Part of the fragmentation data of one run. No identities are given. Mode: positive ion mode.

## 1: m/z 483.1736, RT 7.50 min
139.071 12; 139.983 20; 158.077 18; 158.962 11; 175.152 11; 178.000 19; 196.051 11; 210.923 11; 254.280 13; 265.035 15; 268.197 18; 276.116 14; 278.914 15; 307.194 14; 334.270 14; 347.141 12; 347.195 100; 348.192 13; 355.224 17; 404.302 19; 407.321 13; 422.238 15; 425.137 14; 451.298 12; 479.420 21; 480.497 15; 481.269 13; 481.359 15

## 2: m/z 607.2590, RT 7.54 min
173.075 12; 193.086 11; 200.949 25; 209.096 13; 226.950 14; 304.907 10; 307.100 15; 321.270 9; 331.227 9; 335.212 10; 338.269 12; 361.144 11; 369.239 10; 376.215 9; 392.212 13; 404.910 9; 427.841 9; 455.323 12; 489.160 10; 519.254 9; 522.243 10; 547.232 10; 556.788 11; 579.260 53; 605.318 11; 605.406 10; 605.440 9; 607.252 100

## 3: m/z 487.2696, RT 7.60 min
95.089 14; 109.103 9; 121.064 12; 121.099 14; 123.079 18; 124.121 9; 133.107 9; 137.135 14; 147.081 13; 149.129 13; 161.130 10; 189.122 12; 191.177 42; 197.134 12; 203.140 13; 229.160 12; 257.224 10; 259.208 12; 267.209 41; 285.220 100; 286.220 22; 303.231 43; 325.212 43; 326.219 14; 367.225 21; 385.235 41; 386.242 17; 427.244 31

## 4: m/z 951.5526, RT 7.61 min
226.952 13; 321.173 11; 342.124 13; 367.221 14; 380.939 10; 387.262 13; 401.087 10; 408.852 10; 427.250 15; 432.965 10; 472.931 19; 487.269 100; 488.269 47; 489.279 12; 496.272 11; 516.876 14; 540.881 9; 560.213 11; 561.221 9; 625.246 9; 662.835 12; 669.466 11; 685.248 9; 687.814 9; 699.408 12; 771.654 10; 808.872 9; 809.778 11

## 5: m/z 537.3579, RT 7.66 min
121.099 4; 129.986 3; 158.964 3; 198.051 4; 200.952 8; 203.068 5; 223.078 5; 231.134 6; 235.209 4; 245.190 4; 262.923 3; 265.858 4; 269.058 4; 277.132 6; 279.117 5; 326.276 4; 334.204 4; 405.114 3; 416.859 4; 426.167 3; 477.338 8; 478.339 7; 478.448 4; 504.177 4; 507.238 4; 535.326 4; 535.364 5; 537.354 100

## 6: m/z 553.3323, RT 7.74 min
154.059 7; 158.966 6; 164.078 9; 180.114 6; 185.084 6; 221.112 6; 222.152 6; 264.202 7; 295.185 7; 296.324 6; 299.196 100; 300.190 10; 301.213 6; 317.187 6; 319.179 6; 333.182 6; 334.156 7; 347.203 7; 353.268 11; 381.194 6; 438.239 8; 440.266 7; 470.294 6; 516.255 7; 550.237 6; 551.271 14; 551.313 6; 553.338 9

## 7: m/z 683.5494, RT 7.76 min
200.954 11; 230.139 6; 260.203 6; 278.176 4; 295.185 5; 299.185 6; 320.054 5; 325.244 4; 336.240 5; 337.264 5; 341.204 4; 350.202 5; 351.236 8; 353.265 100; 354.266 14; 354.360 4; 355.224 5; 355.262 9; 361.211 4; 369.230 5; 381.233 4; 417.232 4; 419.283 4; 426.252 4; 432.189 4; 617.397 4; 638.376 5; 681.495 4

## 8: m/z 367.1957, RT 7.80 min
93.071 17; 97.969 30; 104.998 17; 105.025 14; 115.979 15; 121.061 16; 121.099 15; 137.129 15; 149.007 16; 149.097 18; 153.055 15; 160.014 15; 161.129 15; 164.039 17; 192.066 16; 203.067 17; 221.094 14; 247.160 14; 249.079 14; 256.072 17; 267.092 15; 267.144 16; 276.102 15; 277.101 19; 289.123 23; 321.769 18; 339.217 14; 367.191 100

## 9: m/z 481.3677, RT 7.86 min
203.142 6; 210.139 9; 215.958 6; 219.207 6; 239.142 6; 278.894 5; 281.172 10; 287.198 5; 299.199 6; 329.238 7; 343.203 5; 345.223 6; 348.228 7; 349.216 6; 355.230 13; 364.229 6; 383.195 8; 383.265 5; 394.300 7; 410.322 8; 426.315 8; 441.340 6; 449.295 7; 454.176 7; 458.718 7; 479.320 6; 479.358 7; 481.363 100

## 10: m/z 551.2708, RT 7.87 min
123.116 8; 131.082 7; 158.961 8; 167.110 7; 235.139 8; 239.179 9; 263.133 7; 265.158 7; 287.191 10; 298.917 8; 347.003 8; 349.210 55; 350.227 9; 374.206 7; 375.007 9; 417.196 8; 423.181 8; 445.250 7; 481.361 18; 482.368 13; 522.224 8; 523.224 7; 523.275 14; 532.223 7; 533.254 33; 534.253 20; 535.282 7; 551.265 100

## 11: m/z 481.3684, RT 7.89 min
119.084 5; 166.091 5; 212.080 8; 231.168 5; 247.164 7; 249.070 6; 252.050 5; 265.197 5; 267.100 7; 280.099 7; 309.179 5; 309.221 7; 325.209 5; 331.173 6; 349.208 46; 355.219 5; 365.198 6; 383.262 5; 386.185 5; 390.354 7; 413.186 4; 413.963 6; 439.312 6; 440.313 10; 441.324 5; 477.252 5; 478.104 6; 481.365 100

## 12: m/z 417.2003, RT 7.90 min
107.083 12; 109.104 10; 111.075 10; 145.098 7; 147.119 8; 150.123 10; 150.149 9; 171.013 7; 172.113 11; 184.035 9; 197.075 10; 197.134 14; 214.128 14; 238.155 7; 250.148 9; 269.234 10; 273.246 9; 315.121 7; 347.193 10; 349.211 100; 349.273 9; 350.212 22; 351.180 7; 351.216 8; 353.949 8; 355.313 10; 379.255 10; 415.321 7

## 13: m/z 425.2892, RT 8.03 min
131.089 11; 143.106 10; 147.119 10; 185.139 12; 189.018 8; 196.079 9; 209.085 10; 220.941 7; 287.154 10; 288.853 6; 289.141 6; 294.140 7; 309.259 9; 314.200 10; 347.178 7; 355.268 12; 369.226 10; 377.308 11; 409.126 11; 412.001 9; 425.288 100

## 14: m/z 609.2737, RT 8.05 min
181.115 15; 200.949 50; 226.952 15; 236.126 15; 263.124 13; 270.984 15; 292.899 12; 336.929 18; 404.920 15; 407.164 11; 462.198 11; 480.173 13; 504.213 12; 514.206 12; 531.243 17; 547.217 14; 549.263 11; 551.378 11; 559.240 21; 563.213 13; 571.313 14; 578.244 15; 591.253 29; 592.266 17; 592.450 11; 593.282 12; 607.255 13; 609.271 100

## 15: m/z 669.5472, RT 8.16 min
125.095 13; 158.958 13; 200.957 19; 226.947 35; 259.911 19; 262.917 24; 263.100 13; 264.930 13; 280.758 18; 323.234 13; 323.667 16; 327.927 13; 339.285 29; 340.296 21; 351.194 28; 351.237 16; 353.243 100; 354.249 24; 355.245 29; 365.258 13; 386.215 14; 449.193 15; 450.197 13; 467.285 13; 492.500 19; 493.278 16; 667.410 13; 667.488 15

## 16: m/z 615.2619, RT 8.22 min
107.968 12; 183.054 21; 208.955 11; 215.058 11; 216.930 13; 226.952 16; 261.084 12; 310.927 13; 315.181 12; 327.932 12; 337.271 14; 338.185 13; 341.207 11; 351.250 13; 357.186 14; 358.215 13; 449.768 12; 450.363 15; 454.834 12; 539.188 14; 539.243 100; 540.240 59; 547.156 14; 583.215 13; 593.284 14; 595.336 12; 598.428 14; 599.135 12

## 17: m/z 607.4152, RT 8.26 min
135.000 11; 158.963 46; 173.072 16; 189.050 11; 194.926 13; 198.889 14; 200.947 62; 219.133 19; 226.951 11; 243.935 13; 245.127 17; 268.949 16; 295.164 13; 305.904 12; 315.219 14; 320.873 12; 324.889 15; 336.930 34; 350.165 13; 375.203 11; 379.331 12; 385.238 13; 395.212 13; 402.242 12; 520.242 11; 542.421 12; 549.241 16; 607.410 100

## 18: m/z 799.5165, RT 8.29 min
158.959 17; 200.952 11; 204.144 9; 226.950 8; 256.161 9; 265.962 9; 283.200 11; 291.235 11; 333.185 9; 352.915 11; 388.864 10; 392.333 12; 405.318 9; 406.228 9; 408.276 9; 411.246 100; 412.190 12; 412.254 39; 413.248 16; 438.197 14; 443.328 9; 471.170 11; 481.337 12; 542.306 11; 623.117 9; 634.385 11; 729.465 9; 796.606 9

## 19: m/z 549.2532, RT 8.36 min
133.102 6; 158.969 11; 181.083 8; 288.917 6; 301.207 6; 314.175 10; 377.285 7; 394.403 6; 421.198 8; 448.465 7; 468.678 7; 475.197 6; 476.226 22; 477.216 26; 478.225 6; 478.309 5; 501.250 6; 503.245 28; 504.248 11; 505.246 9; 509.384 7; 521.255 33; 522.268 13; 525.190 6; 546.324 11; 547.427 6; 547.469 7; 549.251 100

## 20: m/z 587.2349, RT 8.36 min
107.087 10; 126.066 10; 151.112 12; 157.103 9; 158.962 12; 209.139 8; 220.140 8; 226.954 10; 255.121 11; 262.930 9; 272.204 10; 301.200 9; 355.182 11; 363.132 9; 369.240 9; 384.185 11; 390.201 16; 437.245 9; 482.212 9; 483.218 10; 513.240 8; 515.235 12; 529.225 8; 543.234 18; 544.249 10; 545.268 8; 553.347 10; 587.229 100

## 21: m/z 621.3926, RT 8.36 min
177.089 8; 200.948 8; 209.070 7; 226.961 9; 227.110 7; 243.949 8; 252.265 8; 261.143 7; 274.154 9; 277.069 7; 277.135 7; 278.891 7; 297.244 8; 335.174 8; 357.146 7; 387.234 7; 398.024 8; 441.366 7; 482.199 6; 501.162 11; 529.327 14; 530.327 7; 531.328 8; 553.169 7; 553.408 6; 555.266 8; 619.294 8; 621.393 100

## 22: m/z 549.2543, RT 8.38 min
164.921 11; 173.083 12; 259.239 10; 301.207 11; 312.161 15; 354.313 10; 367.138 14; 394.412 11; 429.177 11; 435.330 10; 455.269 12; 461.221 11; 470.180 10; 475.229 9; 476.224 45; 476.268 12; 477.223 11; 478.230 10; 488.211 11; 501.247 11; 503.250 10; 504.241 11; 510.347 11; 521.255 15; 522.267 15; 538.681 14; 546.376 10; 549.252 100

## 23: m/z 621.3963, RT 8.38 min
177.022 9; 226.957 10; 235.137 9; 267.133 8; 279.114 7; 313.164 7; 336.939 8; 339.281 7; 353.231 9; 353.291 10; 355.366 8; 356.914 7; 378.245 7; 398.907 8; 403.231 7; 451.311 8; 470.831 8; 475.898 11; 529.336 9; 530.325 9; 530.360 8; 537.301 8; 553.274 7; 555.171 7; 597.583 9; 619.459 9; 619.890 7; 621.391 100

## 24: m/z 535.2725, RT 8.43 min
155.005 13; 226.892 10; 228.237 11; 236.176 9; 237.150 9; 260.921 9; 274.193 10; 285.119 10; 300.155 9; 313.281 9; 327.227 10; 347.046 12; 387.256 11; 390.356 12; 431.424 14; 436.268 11; 437.181 9; 447.216 10; 479.387 12; 499.232 9; 500.438 9; 507.276 16; 516.241 10; 532.359 16; 533.245 17; 533.279 20; 533.315 11; 535.273 100

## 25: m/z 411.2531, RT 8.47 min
107.964 11; 109.098 10; 115.070 8; 123.045 25; 130.866 13; 131.089 9; 135.003 11; 139.035 100; 153.049 8; 160.123 12; 181.045 31; 181.093 11; 182.078 11; 199.146 7; 212.117 10; 225.155 12; 281.188 13; 281.325 10; 287.076 11; 322.215 12; 323.202 9; 327.222 10; 339.217 7; 340.220 9; 342.237 9; 358.173 11; 409.182 11; 411.254 9

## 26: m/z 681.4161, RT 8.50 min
107.968 9; 200.951 8; 215.186 8; 223.153 8; 226.951 16; 239.080 8; 270.971 9; 293.174 10; 300.733 8; 323.213 9; 345.918 10; 348.283 10; 362.923 11; 366.915 8; 377.191 10; 393.304 12; 410.850 9; 436.857 11; 447.327 10; 510.331 9; 527.319 14; 528.311 9; 565.273 8; 621.396 13; 627.866 8; 629.318 9; 664.418 10; 681.408 100

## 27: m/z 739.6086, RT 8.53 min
84.056 15; 193.158 15; 226.951 29; 241.122 13; 243.933 15; 262.920 14; 264.921 13; 265.953 14; 295.900 13; 310.030 13; 315.121 13; 315.220 16; 316.230 20; 370.998 18; 381.296 100; 382.303 34; 383.300 17; 384.318 13; 394.312 15; 404.910 17; 411.242 15; 425.196 29; 452.240 19; 603.561 15; 619.898 14; 624.843 17; 655.375 13; 663.577 15

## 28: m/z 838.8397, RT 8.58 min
158.963 21; 200.948 24; 226.950 73; 228.960 24; 231.015 20; 288.926 25; 294.930 41; 353.225 21; 353.251 17; 360.269 29; 362.927 45; 363.924 24; 365.265 21; 405.914 22; 411.188 22; 430.849 23; 430.916 100; 431.924 22; 467.311 24; 486.349 18; 489.237 18; 498.885 27; 500.904 22; 547.862 18; 567.886 22; 572.868 19; 598.105 21; 670.550 20

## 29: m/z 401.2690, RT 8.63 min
123.043 13; 137.129 3; 138.030 4; 139.035 100; 140.039 11; 141.035 4; 141.058 3; 153.051 15; 154.059 4; 158.961 3; 166.088 3; 181.046 16; 183.051 3; 212.944 2; 228.139 2; 271.198 3; 271.226 3; 279.982 3; 301.061 3; 305.132 2; 313.205 3; 314.213 2; 319.019 2; 332.869 4; 338.305 4; 371.222 7; 372.222 3; 399.263 4

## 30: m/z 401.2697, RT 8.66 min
123.041 25; 124.078 4; 129.989 6; 139.035 100; 140.004 2; 140.035 11; 140.968 4; 147.819 2; 153.051 56; 153.945 3; 154.052 9; 154.081 2; 156.079 2; 158.964 4; 181.045 50; 182.047 5; 191.240 2; 202.895 4; 213.165 4; 247.170 5; 271.197 4; 283.260 5; 291.028 2; 313.219 5; 340.347 3

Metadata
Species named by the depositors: Scleractinia
Mass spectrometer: maXis
Preparation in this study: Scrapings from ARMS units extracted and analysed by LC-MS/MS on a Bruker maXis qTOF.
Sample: material: ARMS unit scrapings; setting: coral reef with pH gradient, Papua New Guinea; method: maXis qTOF LC-MS
Project: Papua New Guinea pH gradient ARMS
Tags: marine, coral, ARMS
